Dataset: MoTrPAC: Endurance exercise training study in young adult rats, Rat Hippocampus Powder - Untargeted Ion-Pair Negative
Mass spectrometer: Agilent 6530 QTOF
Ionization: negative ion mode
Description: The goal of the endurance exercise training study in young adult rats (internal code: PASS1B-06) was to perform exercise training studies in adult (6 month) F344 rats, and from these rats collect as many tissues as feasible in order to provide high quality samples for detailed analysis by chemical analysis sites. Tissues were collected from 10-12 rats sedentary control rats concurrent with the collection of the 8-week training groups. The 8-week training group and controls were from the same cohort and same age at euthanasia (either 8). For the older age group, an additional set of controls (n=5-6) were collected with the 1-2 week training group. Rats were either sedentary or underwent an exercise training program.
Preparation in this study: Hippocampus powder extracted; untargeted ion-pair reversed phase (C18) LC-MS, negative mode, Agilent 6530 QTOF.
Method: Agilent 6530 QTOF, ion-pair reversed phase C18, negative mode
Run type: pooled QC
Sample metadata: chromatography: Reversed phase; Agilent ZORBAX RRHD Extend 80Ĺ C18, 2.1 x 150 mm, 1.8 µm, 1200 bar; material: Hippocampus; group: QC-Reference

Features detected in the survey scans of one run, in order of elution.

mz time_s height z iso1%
833.053 822 2.0e3 - -
831.058 822 1.8e3 - -
721.040 822 1.7e3 - -
729.045 822 1.6e3 - -
808.059 822 1.5e3 - -
675.037 822 1.4e3 - -
893.055 822 1.3e3 - -
860.055 822 1.3e3 - -
691.036 822 1.3e3 - -
671.044 822 1.1e3 - -
684.043 822 1.0e3 - -
925.053 822 9.9e2 - -
985.012 822 8.9e2 - -
979.071 822 6.3e2 - -
771.051 823 2.1e3 1 60
727.034 823 2.1e3 - -
801.038 823 1.9e3 - -
669.023 823 1.6e3 - -
741.046 823 1.6e3 - -
873.064 823 1.5e3 - -
872.071 823 1.4e3 - -
675.022 823 1.3e3 - -
681.019 823 1.3e3 - -
895.065 823 1.2e3 1 61
898.071 823 1.2e3 - -
690.050 823 1.2e3 - -
736.054 823 1.0e3 - -
939.055 823 9.5e2 - -
974.077 823 6.9e2 - -
807.046 824 2.1e3 - -
809.049 824 2.0e3 - -
773.038 824 2.0e3 - -
759.039 824 1.9e3 - -
847.054 824 1.6e3 - -
724.045 824 1.4e3 - -
888.072 824 1.2e3 - -
905.068 824 1.1e3 - -
817.051 825 1.9e3 - -
777.038 825 1.8e3 - -
277.181 825 1.7e3 - -
782.481 825 1.5e3 - -
879.065 825 1.5e3 1 61
721.031 825 1.5e3 - -
738.034 825 1.3e3 - -
997.657 825 1.3e3 - -
710.054 825 1.1e3 - -
925.646 825 1.1e3 - -
712.048 825 1.1e3 - -
918.067 825 9.8e2 - -
920.072 825 9.6e2 - -
935.051 825 9.6e2 - -
682.031 825 9.3e2 - -
928.052 825 9.2e2 - -
605.013 825 9.1e2 - -
713.028 826 2.2e3 1 46
841.053 826 2.0e3 1 63
231.944 826 1.8e3 - -
835.569 826 1.6e3 - -
786.052 826 1.5e3 - -
567.390 826 1.5e3 - -
804.527 826 1.5e3 - -
862.062 826 1.4e3 - -
856.062 826 1.4e3 - -
677.030 826 1.3e3 - -
762.044 826 1.2e3 - -
115.921 826 9.8e2 - -
933.045 826 9.6e2 - -
712.410 826 9.0e2 - -
753.047 827 2.0e3 - -
830.056 827 1.6e3 1 79
814.051 827 1.4e3 - -
894.065 827 1.4e3 - -
812.048 827 1.4e3 - -
891.036 827 1.3e3 - -
748.047 827 1.3e3 - -
774.056 827 1.2e3 - -
844.051 827 1.1e3 - -
686.036 827 1.1e3 - -
645.034 827 8.9e2 - -
747.033 828 1.9e3 - -
741.037 828 1.5e3 - -
784.052 828 1.4e3 - -
758.042 828 1.4e3 - -
778.045 828 1.2e3 - -
882.075 828 1.1e3 - -
804.063 828 1.1e3 - -
708.051 828 1.1e3 - -
793.520 828 1.1e3 - -
547.253 828 1.1e3 - -
908.058 828 1.1e3 - -
667.024 828 1.0e3 - -
951.061 828 9.9e2 - -
649.032 828 9.5e2 - -
651.019 828 8.9e2 - -
556.985 828 8.3e2 - -
973.046 828 6.7e2 - -
815.041 829 1.8e3 - -
783.066 829 1.7e3 - -
806.054 829 1.6e3 - -
132.924 829 1.4e3 - -
776.048 829 1.4e3 - -
852.068 829 1.4e3 - -
800.048 829 1.3e3 - -
728.037 829 1.3e3 - -
764.040 829 1.3e3 - -
864.066 829 1.2e3 - -
802.179 829 1.1e3 - -
678.013 829 1.1e3 - -
940.067 829 9.4e2 - -
929.067 829 9.4e2 - -
906.079 829 8.5e2 - -
1127.043 829 8.2e2 - -
1159.044 829 7.8e2 - -
965.038 829 7.6e2 - -
684.033 829 7.0e2 - -
822.060 830 1.7e3 - -
701.024 830 1.5e3 - -
745.032 830 1.5e3 - -
858.055 830 1.4e3 - -
675.030 830 1.3e3 - -
834.069 830 1.3e3 - -
884.066 830 1.3e3 - -
816.055 830 1.2e3 - -
734.041 830 1.2e3 - -
820.053 830 1.1e3 - -
708.037 830 9.6e2 - -
928.081 830 9.5e2 - -
738.046 830 9.4e2 - -
619.010 830 6.1e2 - -
779.041 831 1.7e3 - -
697.026 831 1.5e3 - -
749.041 831 1.5e3 1 74
825.043 831 1.4e3 - -
818.071 831 1.4e3 - -
881.056 831 1.4e3 - -
844.064 831 1.4e3 - -
763.025 831 1.3e3 - -
810.049 831 1.3e3 - -
872.055 831 1.3e3 - -
748.039 831 1.2e3 - -
870.074 831 1.1e3 - -
874.054 831 1.1e3 - -
112.986 831 1.0e3 - -
950.076 831 1.0e3 - -
863.042 831 1.0e3 - -
720.033 831 9.7e2 - -
900.071 831 9.5e2 - -
954.060 831 9.3e2 - -
938.081 831 6.9e2 - -
1107.046 831 6.8e2 - -
713.018 832 1.7e3 - -
798.054 832 1.6e3 - -
725.032 832 1.4e3 - -
870.059 832 1.4e3 - -
850.059 832 1.3e3 - -
911.005 832 1.1e3 - -
901.056 832 1.0e3 - -
663.017 832 9.7e2 - -
595.997 832 8.5e2 - -
1175.043 832 8.1e2 - -
979.049 832 7.4e2 - -
1073.050 832 6.6e2 - -
705.024 833 1.3e3 - -
842.048 833 1.2e3 - -
693.024 833 1.1e3 - -
781.041 833 1.1e3 - -
551.325 833 1.0e3 - -
876.075 833 9.2e2 - -
694.040 833 7.9e2 - -
1043.041 833 7.8e2 - -
982.083 833 6.9e2 - -
971.045 833 6.0e2 - -
834.053 834 1.5e3 - -
787.030 834 1.3e3 - -
772.044 834 1.2e3 - -
786.065 834 9.6e2 - -
669.017 834 9.1e2 - -
1063.042 834 8.7e2 - -
946.066 834 7.2e2 - -
975.047 834 7.2e2 - -
800.060 835 1.2e3 - -
747.043 835 1.1e3 - -
1151.049 835 1.1e3 - -
840.062 835 1.1e3 - -
761.030 835 1.0e3 - -
977.047 835 1.0e3 - -
875.042 835 8.7e2 - -
965.037 835 8.5e2 - -
976.072 835 7.4e2 - -
828.066 836 1.3e3 - -
469.029 836 1.2e3 - -
879.051 836 1.1e3 - -
1139.064 836 1.0e3 - -
878.073 836 9.8e2 - -
100.935 836 9.7e2 - -
843.045 836 9.4e2 - -
1081.038 836 8.3e2 - -
920.060 836 8.2e2 - -
892.060 836 7.9e2 - -
935.041 836 7.9e2 - -
